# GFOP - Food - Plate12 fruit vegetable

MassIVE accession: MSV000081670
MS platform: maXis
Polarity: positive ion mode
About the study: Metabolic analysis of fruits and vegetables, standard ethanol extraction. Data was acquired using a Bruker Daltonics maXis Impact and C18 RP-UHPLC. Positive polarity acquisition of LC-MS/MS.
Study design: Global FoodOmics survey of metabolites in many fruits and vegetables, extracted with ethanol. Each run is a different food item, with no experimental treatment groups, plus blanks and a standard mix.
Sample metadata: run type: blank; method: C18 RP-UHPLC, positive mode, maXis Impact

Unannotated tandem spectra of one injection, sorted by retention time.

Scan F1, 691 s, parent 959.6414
Abundant (> 50 %) | 959.6401
Low abundance (≤ 10 %) | 99.0820 / 115.0745 / 200.1206 / 233.1766 / 533.3228 / 591.3636 / 649.4117 / 650.4133 / 707.4485 / 765.4913 / 823.5361 / 881.5767 / 936.6143 / 937.6317 / 957.1548 / 957.6691

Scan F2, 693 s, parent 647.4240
Abundant (> 50 %) | 647.4186
Less abundant (10–50 %) | 337.1062 / 632.7548
Low abundance (≤ 10 %) | 447.2966 / 452.2867 / 632.4280

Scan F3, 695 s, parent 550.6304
Abundant (> 50 %) | 550.6312
Low abundance (≤ 10 %) | 282.3149 / 494.5720

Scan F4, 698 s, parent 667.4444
Abundant (> 50 %) | 667.4486
Low abundance (≤ 10 %) | 651.7689 / 665.5355

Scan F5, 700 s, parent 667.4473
Abundant (> 50 %) | 667.4491
Low abundance (≤ 10 %) | 380.2493 / 452.2930 / 603.4257 / 622.0312 / 651.4346 / 651.7753 / 665.5549

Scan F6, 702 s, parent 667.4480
Abundant (> 50 %) | 667.4500
Low abundance (≤ 10 %) | 365.2216 / 400.2577 / 409.2603 / 467.3072 / 481.3077 / 510.3228 / 530.3390 / 563.3737 / 621.4066 / 651.4351 / 651.7682 / 652.1000 / 665.5364

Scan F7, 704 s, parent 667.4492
Abundant (> 50 %) | 667.4495
Low abundance (≤ 10 %) | 351.2092 / 380.2344 / 389.2538 / 409.2688 / 417.2417 / 452.2756 / 452.7871 / 467.3112 / 475.2932 / 496.3321 / 505.3409 / 533.3317 / 563.3717 / 591.3734 / 621.4144 / 646.4235 / 651.4349 / 651.7659 / 652.0991 / 665.3878 / 665.5292

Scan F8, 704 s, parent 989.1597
Abundant (> 50 %) | 989.1609
Low abundance (≤ 10 %) | 417.2564 / 533.3360 / 986.1803

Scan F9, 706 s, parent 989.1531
Abundant (> 50 %) | 989.1606
Low abundance (≤ 10 %) | 987.1912

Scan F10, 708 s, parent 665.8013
Abundant (> 50 %) | 495.2674 / 551.3260
Less abundant (10–50 %) | 383.1436 / 389.2555 / 439.2032 / 440.2000 / 467.3079 / 496.2690 / 497.2649 / 552.3307 / 607.3910 / 608.3918 / 663.4577
Low abundance (≤ 10 %) | 136.0608 / 175.1329 / 380.2491 / 429.2797 / 510.3290 / 563.3797 / 609.3947 / 651.4399

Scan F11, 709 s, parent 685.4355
Abundant (> 50 %) | 685.4352
Low abundance (≤ 10 %) | 685.2620

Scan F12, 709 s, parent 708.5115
Abundant (> 50 %) | 495.2660 / 551.3267 / 607.3917 / 663.4517
Less abundant (10–50 %) | 496.2735 / 552.3300 / 608.3949 / 664.4569
Low abundance (≤ 10 %) | 439.2117 / 440.2027 / 497.2708 / 553.3322 / 609.3917 / 663.3245 / 665.4592 / 666.4677 / 687.4793 / 705.4619 / 705.8035 / 706.1312 / 706.4576 / 708.5021

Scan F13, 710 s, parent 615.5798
Abundant (> 50 %) | 615.5798
Low abundance (≤ 10 %) | 615.4199 / 615.4747

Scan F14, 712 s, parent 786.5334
Abundant (> 50 %) | 124.0871
Less abundant (10–50 %) | 123.0918 / 125.0826 / 184.0732 / 551.3306 / 607.3950 / 663.4511 / 786.5332
Low abundance (≤ 10 %) | 126.0629 / 146.9810 / 495.2598 / 496.2730 / 608.3929 / 664.4639 / 729.6006 / 783.5387

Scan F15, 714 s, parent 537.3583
Abundant (> 50 %) | 282.2792
Less abundant (10–50 %) | 281.2959 / 283.2815 / 299.3074 / 534.5964 / 535.3254
Low abundance (≤ 10 %) | 203.0526 / 300.3077 / 535.5870

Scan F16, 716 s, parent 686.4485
Abundant (> 50 %) | 686.4492
Low abundance (≤ 10 %) | 394.2433 / 475.2843 / 533.3261 / 539.3499 / 670.7870 / 671.1153 / 671.4418 / 671.7879

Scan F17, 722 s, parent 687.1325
Abundant (> 50 %) | 687.1343
Less abundant (10–50 %) | 685.4341
Low abundance (≤ 10 %) | 438.3109 / 467.3213 / 563.3741 / 621.4163 / 670.7753 / 671.1117 / 671.4517 / 679.4801

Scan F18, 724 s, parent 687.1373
Abundant (> 50 %) | 687.1347
Less abundant (10–50 %) | 685.4366
Low abundance (≤ 10 %) | 233.1771 / 438.2912 / 447.2900 / 533.3278 / 621.4237 / 679.4634 / 685.3442

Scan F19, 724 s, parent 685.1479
Abundant (> 50 %) | 381.2491 / 409.7659 / 438.2856 / 496.3363 / 524.3532 / 683.4314

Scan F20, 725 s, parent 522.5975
Abundant (> 50 %) | 522.5975
Less abundant (10–50 %) | 520.5795
Low abundance (≤ 10 %) | 270.3131 / 381.3283 / 519.3351

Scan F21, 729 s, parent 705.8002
Abundant (> 50 %) | 705.7974
Less abundant (10–50 %) | 690.4539
Low abundance (≤ 10 %) | 452.2979 / 607.3870 / 663.4591 / 687.1342

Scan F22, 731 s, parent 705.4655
Abundant (> 50 %) | 705.4633
Less abundant (10–50 %) | 690.7968
Low abundance (≤ 10 %) | 591.3729 / 690.1273 / 690.4644

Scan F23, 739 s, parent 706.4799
Abundant (> 50 %) | 706.4817
Low abundance (≤ 10 %) | 409.2706 / 552.3377 / 663.4657 / 690.4569

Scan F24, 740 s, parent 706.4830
Abundant (> 50 %) | 706.4801
Low abundance (≤ 10 %) | 452.3015

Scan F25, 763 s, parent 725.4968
Abundant (> 50 %) | 725.4943
Less abundant (10–50 %) | 148.9968 / 575.4978 / 597.4871 / 598.4833 / 685.4396 / 723.4890
Low abundance (≤ 10 %) | 167.0072 / 443.2639 / 467.2592 / 599.4968 / 601.5103 / 602.5196 / 686.4524 / 723.5984

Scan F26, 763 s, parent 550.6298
Abundant (> 50 %) | 550.6301
Less abundant (10–50 %) | 282.3184

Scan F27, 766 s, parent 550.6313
Abundant (> 50 %) | 550.6310
Less abundant (10–50 %) | 282.3148
Low abundance (≤ 10 %) | 520.5845

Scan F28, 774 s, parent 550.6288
Abundant (> 50 %) | 550.6268
Less abundant (10–50 %) | 282.3166
Low abundance (≤ 10 %) | 268.3012
